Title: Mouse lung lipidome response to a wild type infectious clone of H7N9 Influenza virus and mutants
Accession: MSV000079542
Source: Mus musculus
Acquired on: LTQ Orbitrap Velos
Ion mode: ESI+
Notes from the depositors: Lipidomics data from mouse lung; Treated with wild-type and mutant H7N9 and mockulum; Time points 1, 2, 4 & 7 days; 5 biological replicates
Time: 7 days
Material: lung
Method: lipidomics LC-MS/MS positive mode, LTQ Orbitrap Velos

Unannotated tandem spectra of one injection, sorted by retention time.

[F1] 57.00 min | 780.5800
strong (>30%): 184.0730 390.3080
medium (5-30%): 104.1068 146.9817 389.3056 391.3111 575.5020 597.4811
weak (<5%): 95.0856 292.2975 293.3036 387.2738 617.5524 721.4749

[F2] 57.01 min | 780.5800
strong (>30%): 390.2924 391.2787 392.2725 762.6543
medium (5-30%): 389.3533 393.3120 639.5977 721.5809
weak (<5%): 184.0820 394.3098 395.3604 597.6097 761.6289

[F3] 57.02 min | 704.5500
strong (>30%): 364.2489 365.2364 366.2360 686.5951
medium (5-30%): 183.9887 339.3050 340.3011 341.2719 390.2864 391.2756 392.2696
weak (<5%): 313.2283 314.2509 563.6440

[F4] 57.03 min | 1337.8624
strong (>30%): 577.2210 623.7972 631.0083 756.6833 758.8733 809.7928 816.8790 912.1208 981.9327 1007.9159 1132.6465 1135.0255 1278.3843 1320.0065

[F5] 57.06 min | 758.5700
strong (>30%): 184.0435 617.6349
medium (5-30%): 294.3128 698.5742 699.5714
weak (<5%): 574.5450 603.6141 697.5834

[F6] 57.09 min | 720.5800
strong (>30%): 184.0174
medium (5-30%): 184.9826 185.9850
weak (<5%): 478.3483 479.3488 480.3669 579.5015

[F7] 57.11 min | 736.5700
strong (>30%): 184.0731
medium (5-30%): 185.0767 186.0774
weak (<5%): 124.9998

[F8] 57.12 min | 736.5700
strong (>30%): 184.0341
medium (5-30%): 185.0524 186.0574

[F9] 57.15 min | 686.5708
strong (>30%): 266.2840 267.2874
medium (5-30%): 184.0724 268.2924 292.2997 293.3033
weak (<5%): 100.1124 216.9874 221.0842 343.0131 359.0309 361.0270 388.8199 438.1782

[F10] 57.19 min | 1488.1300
strong (>30%): 718.7803 770.6469 782.6355
medium (5-30%): 678.6198 719.6699 734.3335 750.8488 769.6045 784.6587 853.7654 861.8040 884.7089 1429.0314 1470.8331

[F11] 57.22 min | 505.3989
strong (>30%): 140.1389 184.0725 323.3474 447.2833
medium (5-30%): 105.0421

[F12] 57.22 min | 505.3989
strong (>30%): 184.1572 281.0331 283.1320 417.1276 447.3866 487.5060 488.4026
medium (5-30%): 223.1563 282.0946 343.2566 415.2625 418.1782 460.4425 489.1364

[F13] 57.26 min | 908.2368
strong (>30%): 285.0096 299.0615 355.0693 359.0282
medium (5-30%): 149.0447 223.0627 225.0426 266.9986 281.0509 305.9798 341.0179 429.0869
weak (<5%): 184.0724 371.1012

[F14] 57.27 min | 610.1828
strong (>30%): 221.0844 285.0099 355.0700
medium (5-30%): 149.0450 239.0950 266.9992 281.0515 299.0620 344.9767 356.0708 400.9851 415.0370 418.9957
weak (<5%): 167.0555

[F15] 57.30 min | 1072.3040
strong (>30%): 355.0030 429.1902 1037.4956 1038.2853
medium (5-30%): 281.0826 341.0945 342.0258 356.1504 371.0338 430.1346 503.1174 504.1524 577.2172 1022.3048

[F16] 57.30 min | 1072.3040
strong (>30%): 355.0509 429.0667 503.1528 1037.2900
medium (5-30%): 267.0227 280.9870 341.1105 371.0700 445.1066 577.2330 1020.9873 1036.5070
weak (<5%): 519.1628 1037.9457

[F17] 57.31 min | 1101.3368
strong (>30%): 281.0833 355.0657 356.0806 371.1532 429.1311 430.1835 431.1430 503.1407 504.2458 505.1957 1039.3833
medium (5-30%): 342.0400 445.2509 579.2009

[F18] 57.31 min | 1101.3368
strong (>30%): 281.0652 355.0121 356.0173 429.1533 430.1247 503.1663 504.0958 1038.3357
medium (5-30%): 282.0908 341.0029 371.1606 445.1465 446.1261 1037.4850

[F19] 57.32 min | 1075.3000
strong (>30%): 1039.5013 1040.2747
medium (5-30%): 281.1170 341.0398 355.0979 356.0695 357.0397 429.0978 430.2114 431.1294 504.1573 505.1525 506.2292 579.2517

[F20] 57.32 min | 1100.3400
strong (>30%): 280.9889 355.0251 371.0814 429.1129 503.1499 1037.2207
medium (5-30%): 266.9276 324.9803 340.9861 445.0799 498.4259 519.2377 577.0204
weak (<5%): 250.9696

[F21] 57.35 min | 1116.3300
strong (>30%): 612.5935 630.6591 954.9645
medium (5-30%): 295.1089 421.4431 457.4985 613.5792 653.3781 792.6132 898.2521 969.2722 1035.7006 1080.1284 1081.2452

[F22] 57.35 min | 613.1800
strong (>30%): 149.0448 221.0841 285.0095 286.0097 287.0065 355.0696 356.0703 357.0676 358.0679
medium (5-30%): 222.0846 223.0809 288.0070 300.0618 301.0587

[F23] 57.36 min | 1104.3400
strong (>30%): 267.0227 281.0583 355.1782 356.0979 357.1025 505.2347 1041.3848
medium (5-30%): 359.1162 371.1469 429.2161 431.1593 446.2633 504.2732 1040.6705

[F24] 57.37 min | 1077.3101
strong (>30%): 1077.3126
medium (5-30%): 1041.4554 1042.2682
weak (<5%): 282.9958 355.1042 356.0375 357.0227 358.0397 430.1235 431.0673 432.1566 505.0822 506.0589 1026.1494

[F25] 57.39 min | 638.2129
strong (>30%): 305.3588 355.0964 429.1295 519.1215 581.3517 582.3065 619.6299 621.0106
medium (5-30%): 197.1670 283.2961 309.3178 561.3977 592.5156 593.2770

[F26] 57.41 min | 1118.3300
strong (>30%): 630.6909 631.6686 1102.3420
medium (5-30%): 536.4050 612.7589 642.7760 728.8005 786.6980 904.1436 914.6466 955.9089 1005.9491 1018.0021 1074.2460

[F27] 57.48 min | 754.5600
strong (>30%): 392.3502 393.3346 394.3316 613.6093 736.6155
medium (5-30%): 361.3096 362.3033 363.2962 364.2783 365.3091 366.3080 390.3268
weak (<5%): 391.4623 695.5170

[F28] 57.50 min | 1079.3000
strong (>30%): 1044.1970
medium (5-30%): 357.1340

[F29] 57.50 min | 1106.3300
strong (>30%): 356.0993 357.1204 358.1045 359.0779 372.0624 373.1973 431.0129 432.1100 448.0953 503.1276 506.1530 507.1740 1042.6659 1043.2799

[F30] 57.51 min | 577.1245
strong (>30%): 221.0288 264.2620 265.2446 281.0426 355.0778 415.0731 489.0669 558.5621 559.5068
medium (5-30%): 239.2691 282.2578 541.6560 546.6661 547.6875
